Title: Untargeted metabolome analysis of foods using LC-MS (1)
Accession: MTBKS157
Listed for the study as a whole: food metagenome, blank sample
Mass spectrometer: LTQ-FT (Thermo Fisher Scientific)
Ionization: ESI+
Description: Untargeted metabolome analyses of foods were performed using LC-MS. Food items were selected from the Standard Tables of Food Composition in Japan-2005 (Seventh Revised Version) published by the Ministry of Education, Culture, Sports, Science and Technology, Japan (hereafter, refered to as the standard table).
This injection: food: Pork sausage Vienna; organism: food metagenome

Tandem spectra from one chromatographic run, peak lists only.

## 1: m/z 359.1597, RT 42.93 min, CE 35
mz;Abundance
331.189;999
332.328;31

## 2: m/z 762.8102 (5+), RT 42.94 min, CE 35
mz;Abundance
912.335;999
1987.784;307
880.326;175
1954.031;118
851.880;78
1967.515;75
1808.086;61
1992.575;59
869.486;58
726.708;51
884.636;43
845.079;43
969.327;41
730.087;41
1989.408;40
842.880;40
908.502;36
888.602;36

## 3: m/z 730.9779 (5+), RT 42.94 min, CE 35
mz;Abundance
1942.586;999
845.573;784
781.769;490
634.466;410
662.983;388
1888.581;259
867.829;241
846.431;239
1973.787;204
560.017;194
815.833;184
1947.436;165
663.947;162
800.560;158
884.162;152
709.152;150
885.744;150
1926.415;144

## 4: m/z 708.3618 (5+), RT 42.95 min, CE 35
mz;Abundance
1878.326;999
1978.839;835
845.506;786
634.404;559
781.586;532
1998.229;330
751.000;308
670.049;247
503.401;244
784.154;221
680.267;204
846.437;200
696.081;196
681.868;179
1980.563;169
777.148;164
662.900;149
699.621;147

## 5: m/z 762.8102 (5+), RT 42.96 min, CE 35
mz;Abundance
912.434;999
880.372;176
1985.145;113
950.596;96
1965.523;96
1893.749;68
852.166;67
1004.297;59
730.210;58
1978.055;45
969.824;42
908.133;40
787.836;36
900.653;36
899.992;33
913.375;33
748.719;30

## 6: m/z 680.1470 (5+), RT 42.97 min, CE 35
mz;Abundance
781.571;999
845.634;447
634.371;237
1994.675;219
1953.587;196
777.233;196
649.431;174
751.217;150
652.893;129
669.907;103
784.403;88
726.755;83
863.335;81
654.535;70
800.037;68
883.609;66
971.254;65
812.797;59

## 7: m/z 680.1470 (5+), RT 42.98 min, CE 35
mz;Abundance
781.718;999
1962.363;527
652.914;324
634.498;304
845.760;271
776.898;135
777.695;128
670.752;115
845.134;111
1999.296;109
662.720;105
784.037;102
1995.940;102
649.454;102
751.391;86
846.480;81
883.542;81
699.430;68

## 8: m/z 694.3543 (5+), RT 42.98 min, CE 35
mz;Abundance
1932.971;999
816.079;619
781.669;608
1720.943;389
845.555;379
634.588;350
1947.420;291
1970.705;240
682.343;233
777.215;208
1946.796;200
1843.003;183
1985.891;177
824.542;118
624.194;110
680.937;100
468.027;98
932.900;98

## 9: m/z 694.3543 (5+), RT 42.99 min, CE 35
mz;Abundance
815.853;999
781.697;691
811.424;365
634.632;343
653.142;297
1891.020;283
846.004;279
1964.953;240
845.357;206
813.318;179
649.414;176
970.830;174
751.126;161
1974.051;149
468.002;143
683.631;142
629.987;141
1857.403;136

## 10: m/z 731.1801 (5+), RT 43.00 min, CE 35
mz;Abundance
845.495;999
781.807;602
1991.839;572
1840.724;560
634.627;486
867.888;318
1944.763;292
699.889;259
795.769;251
1970.671;249
663.141;242
559.853;220
878.200;202
677.602;200
718.502;195
846.282;175
815.890;172
643.316;172

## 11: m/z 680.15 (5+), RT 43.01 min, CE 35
mz;Abundance
781.597;999
845.345;384
634.510;271
846.112;248
652.901;193
777.064;162
1966.207;145
649.281;144
1960.611;130
751.024;125
783.996;106
705.400;93
669.758;92
726.767;91
813.285;87
670.516;73
1961.667;71
654.493;58

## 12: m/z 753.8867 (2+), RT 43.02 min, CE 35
mz;Abundance
678.432;999
687.435;270
628.922;252
900.640;210
1274.750;208
637.840;187
607.390;119
589.423;106
1173.634;88
673.459;87
669.579;81
817.346;61
807.763;57
732.019;54
1112.681;52
553.808;45
901.747;43
679.191;43

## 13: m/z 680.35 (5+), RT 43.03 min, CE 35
mz;Abundance
781.845;999
845.896;390
634.432;324
781.198;239
1956.062;234
777.065;224
845.117;203
652.736;187
1996.798;147
1980.255;145
784.532;127
1991.489;127
670.223;114
662.825;101
649.054;99
783.912;96
649.682;83
751.234;79

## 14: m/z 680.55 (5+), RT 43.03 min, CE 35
mz;Abundance
781.490;999
845.509;558
634.600;391
782.294;268
653.042;256
1917.634;193
751.217;181
669.764;145
776.872;143
649.455;133
784.376;132
662.897;118
772.679;116
839.360;114
700.070;101
883.674;101
863.433;96
777.706;86

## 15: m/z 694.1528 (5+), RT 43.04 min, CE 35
mz;Abundance
845.598;999
781.635;855
815.923;558
652.829;398
634.450;369
839.581;286
788.533;266
751.062;264
1993.085;247
807.340;226
551.161;218
1979.895;210
800.656;192
1895.339;186
752.184;185
846.461;184
817.119;182
866.402;177

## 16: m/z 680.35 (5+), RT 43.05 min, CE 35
mz;Abundance
781.662;999
845.861;272
634.492;267
652.957;232
1967.025;193
845.212;164
1993.402;116
776.968;106
670.608;98
751.418;87
726.692;85
1994.689;82
777.641;79
839.689;78
649.258;75
669.843;74
705.245;66
883.732;66

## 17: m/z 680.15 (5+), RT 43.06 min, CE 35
mz;Abundance
781.682;999
845.656;538
634.601;311
652.815;224
1983.736;205
670.101;142
432.349;138
649.443;123
726.695;117
784.383;96
671.121;92
839.541;89
815.911;85
970.998;85
777.324;81
800.124;80
863.321;73
275.126;70

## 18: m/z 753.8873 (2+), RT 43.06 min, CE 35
mz;Abundance
678.383;999
687.435;296
1274.640;265
1038.696;257
628.890;214
1112.806;210
900.507;175
735.193;143
1037.968;128
637.917;128
923.418;126
669.203;124
882.006;113
1112.192;97
1173.699;95
1029.429;94
745.348;91
673.418;85

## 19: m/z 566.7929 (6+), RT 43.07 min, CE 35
mz;Abundance
634.588;999
625.657;334
663.018;277
1921.600;156
432.392;144
1954.987;136
1978.230;132
658.728;109
750.949;109
681.860;94
622.069;93
1985.409;79
507.921;74
728.609;71
423.643;67
749.421;62
602.291;60
670.163;59

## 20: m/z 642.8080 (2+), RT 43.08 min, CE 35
mz;Abundance
728.712;999
862.392;878
791.178;801
991.364;722
731.235;400
423.247;390
625.155;338
751.419;329
546.997;237
294.154;231
729.538;222
1138.593;209
494.361;186
405.329;182
850.420;144
609.931;142
708.796;138
1137.980;134

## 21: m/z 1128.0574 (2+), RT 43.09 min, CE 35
mz;Abundance
1877.849;999
1517.735;768
1940.149;591
1518.776;571
1037.692;563
1878.899;543
1974.870;440
1929.531;390
1504.729;339
1790.783;331
1806.022;311
1791.747;269
1028.608;265
930.692;227
378.227;222
1632.898;220
1110.056;188
1317.748;186

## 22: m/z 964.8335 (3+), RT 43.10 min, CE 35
mz;Abundance
1951.759;999
1316.885;626
1252.661;579
1253.269;377
1243.885;333
1373.917;270
1196.289;261
1187.232;181
1909.646;110
858.608;102
806.066;99
916.411;89
1146.873;78
1974.467;73
389.289;72
1234.784;67
1038.267;64
867.519;57

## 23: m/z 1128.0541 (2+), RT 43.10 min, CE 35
mz;Abundance
1962.526;999
1877.950;677
1942.522;619
1864.734;407
1790.789;389
1517.866;377
1028.566;233
1632.863;217
1873.373;216
1872.276;204
1995.641;202
1504.888;197
1019.441;191
1943.797;176
1859.838;149
738.290;143
465.314;111
939.596;110

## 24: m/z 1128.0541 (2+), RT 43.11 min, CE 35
mz;Abundance
1877.895;999
1517.710;976
1878.834;930
1973.968;773
1518.760;684
1037.820;616
1028.742;590
1791.913;481
1790.804;455
1505.835;446
1504.812;348
1880.031;282
1632.669;280
1633.765;275
1519.749;274
738.340;260
1990.548;235
1985.169;229

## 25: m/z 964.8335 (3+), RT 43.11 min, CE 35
mz;Abundance
1252.873;999
1196.455;507
1317.226;377
1243.842;374
1316.607;250
1244.671;237
1961.878;211
1374.138;174
1253.663;166
1997.374;146
867.590;141
916.305;132
1187.554;131
1234.966;115
1940.331;112
1111.432;103
858.718;86
389.276;81

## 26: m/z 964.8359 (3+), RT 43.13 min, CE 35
mz;Abundance
1252.600;999
1316.807;917
1953.513;736
1243.821;697
1253.221;593
1196.141;445
1955.124;405
1373.742;318
1111.214;170
389.353;165
1159.657;161
867.654;142
1196.774;139
1187.230;138
1374.370;122
1983.554;110
946.774;102
1234.556;101

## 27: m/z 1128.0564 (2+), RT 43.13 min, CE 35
mz;Abundance
1877.911;999
1517.760;923
1028.819;758
1878.963;541
1790.774;447
1791.826;436
1504.807;404
1518.819;373
1037.532;334
1975.768;319
738.299;284
1972.023;277
1632.775;273
1038.146;212
378.255;182
1317.665;177
930.710;173
1505.717;160

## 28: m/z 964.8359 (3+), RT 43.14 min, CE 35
mz;Abundance
1253.288;999
1316.898;690
1921.070;684
1244.179;458
1196.346;439
1966.868;383
1252.613;367
1999.503;348
1373.910;304
1956.102;205
858.615;162
867.671;162
1317.660;161
1187.433;145
1243.506;136
1984.976;126
1989.326;121
389.358;118

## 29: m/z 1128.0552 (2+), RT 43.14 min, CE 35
mz;Abundance
1877.823;999
1517.829;759
1790.788;544
1504.812;472
1037.586;420
1632.868;417
1028.562;304
1992.583;222
1859.970;211
1109.922;209
1019.525;208
1986.394;192
738.349;175
1996.524;164
1317.793;134
378.236;133
1418.712;131
465.346;130

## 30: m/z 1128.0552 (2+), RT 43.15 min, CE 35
mz;Abundance
1877.951;999
1517.672;918
1929.198;882
1037.888;794
1518.721;771
1878.894;617
1028.601;579
1029.296;562
1790.905;401
1504.624;366
1791.943;359
1632.818;310
1880.000;300
1505.822;283
738.343;271
378.283;214
1019.845;212
1110.733;211

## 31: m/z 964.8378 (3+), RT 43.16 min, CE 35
mz;Abundance
1252.850;999
1316.784;664
1991.548;507
1243.910;480
1196.351;325
1374.001;296
1187.332;133
858.453;87
916.454;77
1234.993;74
1159.706;70
947.532;68
867.521;65
1988.869;62
389.219;56
1246.755;54
1146.798;50
814.966;47

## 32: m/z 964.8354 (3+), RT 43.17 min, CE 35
mz;Abundance
1253.327;999
1252.653;836
1316.961;806
1196.453;487
1243.846;442
1902.703;420
1373.801;298
1317.774;191
858.523;161
1244.706;143
1187.237;137
389.280;127
1988.163;123
1111.407;121
1966.460;107
1374.624;103
1197.374;102
502.380;96

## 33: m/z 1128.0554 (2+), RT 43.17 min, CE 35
mz;Abundance
1517.718;999
1877.856;983
1028.775;686
1037.752;686
1790.849;629
1878.993;584
1518.767;433
1504.745;430
1791.824;364
738.314;305
378.276;272
1977.024;259
1632.859;244
1418.633;225
1859.819;217
1957.537;214
1972.685;196
1899.319;181

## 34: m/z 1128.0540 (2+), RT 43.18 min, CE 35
mz;Abundance
1877.874;999
1517.730;916
1964.875;511
1028.559;491
1790.888;451
1504.859;402
1037.604;368
1632.845;278
738.395;210
1859.855;194
1109.969;178
1418.493;146
378.316;129
1719.724;125
1317.730;123
1019.569;120
751.352;107
930.560;96

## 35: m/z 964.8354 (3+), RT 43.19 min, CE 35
mz;Abundance
1253.307;999
1196.366;318
1252.571;292
1317.152;288
1317.761;257
1243.958;256
1374.139;200
1316.549;181
1244.822;179
1197.108;150
867.657;139
1187.630;128
389.301;109
1374.969;86
916.571;81
858.702;69
1111.271;69
502.411;62

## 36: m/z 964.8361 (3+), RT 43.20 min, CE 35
mz;Abundance
1252.970;999
1317.312;475
1253.834;386
1244.381;302
1196.801;252
1374.010;224
1316.689;216
1243.638;191
1374.928;130
916.746;121
867.798;121
1196.009;93
1187.989;89
389.341;83
947.356;80
1147.276;77
815.458;76
858.593;76

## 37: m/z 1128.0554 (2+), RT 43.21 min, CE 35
mz;Abundance
1517.792;999
1878.937;934
1037.884;791
1877.935;784
1029.150;658
1518.727;609
1791.806;554
1880.025;547
1941.664;423
738.318;351
1632.730;335
1028.490;315
1968.531;313
1504.855;311
1790.776;305
378.211;291
930.913;270
1519.846;245

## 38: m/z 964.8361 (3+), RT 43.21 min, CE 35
mz;Abundance
1253.832;999
1317.423;923
1253.126;899
1244.380;658
1197.322;356
1891.167;347
1196.601;300
1374.647;241
867.748;205
1318.410;200
389.261;199
1375.249;184
916.809;182
1245.316;163
1188.221;150
953.821;133
1187.491;115
824.576;109

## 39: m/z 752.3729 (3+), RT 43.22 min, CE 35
mz;Abundance
1037.668;999
1944.098;606
1994.678;300
1993.947;260
1870.739;236
1988.915;223
1816.572;203
939.477;195
1929.505;188
896.131;183
1028.707;143
1970.439;133
930.339;120
1966.164;118
1898.694;94
719.934;78
699.653;75
1038.613;68

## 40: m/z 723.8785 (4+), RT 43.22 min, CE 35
mz;Abundance
1918.078;999
759.029;505
678.121;503
815.256;478
659.604;441
823.939;381
792.084;371
624.062;368
760.633;343
687.424;341
835.561;341
502.469;320
829.651;308
824.746;300
745.205;293
637.848;263
1934.902;258
965.802;256

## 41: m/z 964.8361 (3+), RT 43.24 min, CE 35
mz;Abundance
1252.933;999
1316.914;659
1244.396;418
1253.726;407
1196.773;334
1374.497;256
1317.667;177
1373.698;163
1243.654;150
858.770;140
389.290;136
947.666;123
1187.418;94
1196.095;82
953.298;81
1188.286;75
1766.809;73
916.961;70

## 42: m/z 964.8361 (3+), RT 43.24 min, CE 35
mz;Abundance
1253.847;999
1244.545;398
1317.889;396
1982.570;293
1197.310;225
1252.974;217
1188.022;210
1821.526;175
1765.228;153
1374.658;151
1375.388;115
1196.691;108
868.239;106
389.318;104
1317.052;98
953.965;78
859.533;72
1859.013;66

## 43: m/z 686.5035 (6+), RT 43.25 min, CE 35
mz;Abundance
728.060;999
671.642;662
668.463;429
780.096;417
739.166;191
724.411;190
772.582;184
667.003;173
674.272;171
1943.698;171
725.134;167
750.052;163
562.250;146
744.959;137
842.304;131
858.935;131
779.450;130
773.388;126

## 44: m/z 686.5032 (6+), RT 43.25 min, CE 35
mz;Abundance
727.930;999
671.530;910
779.971;834
668.461;434
724.503;411
653.043;400
842.392;327
772.851;318
739.086;317
758.007;246
672.451;218
665.388;214
674.717;186
740.166;184
783.372;159
669.808;159
666.636;155
663.357;153

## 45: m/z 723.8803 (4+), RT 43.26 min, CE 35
mz;Abundance
1942.186;999
824.048;264
835.447;249
623.921;227
788.404;221
916.644;213
1146.896;194
744.953;191
678.526;189
760.536;185
965.942;179
601.509;169
637.901;168
814.961;165
809.953;144
1997.106;143
502.486;142
792.252;141

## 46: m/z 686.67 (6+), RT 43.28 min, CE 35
mz;Abundance
727.984;999
668.516;506
779.773;477
671.229;476
666.846;403
805.471;340
1966.489;297
738.806;293
1949.106;265
653.048;247
724.483;234
842.208;233
744.762;226
772.747;219
663.735;196
672.274;184
658.402;180
674.957;163

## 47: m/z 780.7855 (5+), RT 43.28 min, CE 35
mz;Abundance
755.535;999
909.733;575
751.816;255
1998.340;215
905.795;184
944.412;137
943.748;133
766.004;117
890.907;113
925.255;100
1969.979;82
762.804;79
905.084;78
1839.721;77
926.330;73
992.539;55
939.568;54
1145.239;54

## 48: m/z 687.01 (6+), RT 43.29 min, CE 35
mz;Abundance
1952.833;999
671.374;517
780.001;424
1866.609;349
1958.987;273
728.153;242
1976.958;187
668.371;184
1981.474;165
656.556;160
738.990;124
672.135;119
1916.438;106
663.432;100
783.236;100
649.968;98
1999.881;94
740.077;88

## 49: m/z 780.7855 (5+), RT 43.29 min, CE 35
mz;Abundance
755.515;999
909.726;734
751.781;328
944.098;230
1985.990;223
1915.611;162
1911.930;135
939.307;125
762.670;122
748.308;108
752.538;107
1076.804;101
1938.903;97
905.475;91
1992.000;88
1180.053;72
765.048;66
890.843;65

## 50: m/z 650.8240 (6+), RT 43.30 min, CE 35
mz;Abundance
773.567;999
728.027;945
727.133;606
805.548;545
1933.583;384
744.878;378
724.765;315
801.006;235
695.541;231
694.649;220
740.572;208
1950.432;197
638.342;195
747.982;185
769.275;178
858.854;170
791.485;163
786.521;160

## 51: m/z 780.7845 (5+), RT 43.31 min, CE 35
mz;Abundance
755.377;999
909.742;870
944.132;276
1980.718;196
751.809;185
926.624;80
853.373;71
890.806;68
672.129;67
963.244;61
756.793;57
939.965;55
893.150;53
1972.867;51
939.122;51
1030.886;51
766.104;47
992.614;46

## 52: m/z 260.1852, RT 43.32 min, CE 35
mz;Abundance
201.136;999
84.921;241
98.887;46

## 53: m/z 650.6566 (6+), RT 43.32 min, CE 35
mz;Abundance
773.659;999
727.971;889
805.580;848
744.902;604
727.207;596
1992.098;547
791.390;453
674.270;301
724.613;287
722.732;254
638.712;246
695.004;238
1978.667;193
728.695;183
1932.203;170
635.846;157
918.590;141
1926.716;134

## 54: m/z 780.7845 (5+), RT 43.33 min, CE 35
mz;Abundance
1971.517;999
755.384;44
909.854;43

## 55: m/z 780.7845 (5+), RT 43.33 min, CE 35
mz;Abundance
1999.786;999
1938.569;918
755.781;765
909.766;634
1901.922;467
755.073;323
751.733;271
1835.252;231
1993.773;206
910.567;190
1851.215;175
943.639;156
1956.568;140
1863.696;140
885.206;122
766.260;121
926.625;112
891.270;110

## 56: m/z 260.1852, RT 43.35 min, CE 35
mz;Abundance
201.112;999
99.046;58
144.139;42

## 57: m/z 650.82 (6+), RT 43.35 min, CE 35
mz;Abundance
1998.284;999
728.031;739
1952.453;673
773.513;651
1992.195;477
1991.380;416
695.195;341
805.828;338
727.117;275
791.421;268
744.890;230
774.211;210
1933.848;191
805.135;159
722.668;157
1886.758;134
1918.507;134
1959.627;133

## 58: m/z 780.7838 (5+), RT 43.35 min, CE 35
mz;Abundance
1976.625;999
755.477;948
1951.129;612
910.168;457
751.933;298
1946.179;292
1985.803;277
909.530;273
943.975;264
1959.666;260
1980.749;241
1872.358;195
1918.044;192
1932.497;150
1882.520;149
1983.287;124
926.292;112
886.835;98

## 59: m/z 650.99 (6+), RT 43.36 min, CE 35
mz;Abundance
773.643;999
728.154;571
805.600;381
744.676;327
727.113;315
722.902;238
791.360;232
694.949;160
745.349;148
1960.101;113
1928.306;102
769.489;102
724.575;101
786.669;95
638.138;93
405.949;92
801.206;85
632.842;84

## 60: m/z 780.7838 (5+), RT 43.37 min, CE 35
mz;Abundance
755.939;999
755.229;739
909.382;628
910.050;619
751.873;451
1853.368;242
762.935;226
748.149;182
745.117;175
905.510;173
943.919;172
1999.957;163
1965.369;155
926.122;125
944.623;116
1768.948;108
1894.803;107
939.457;105
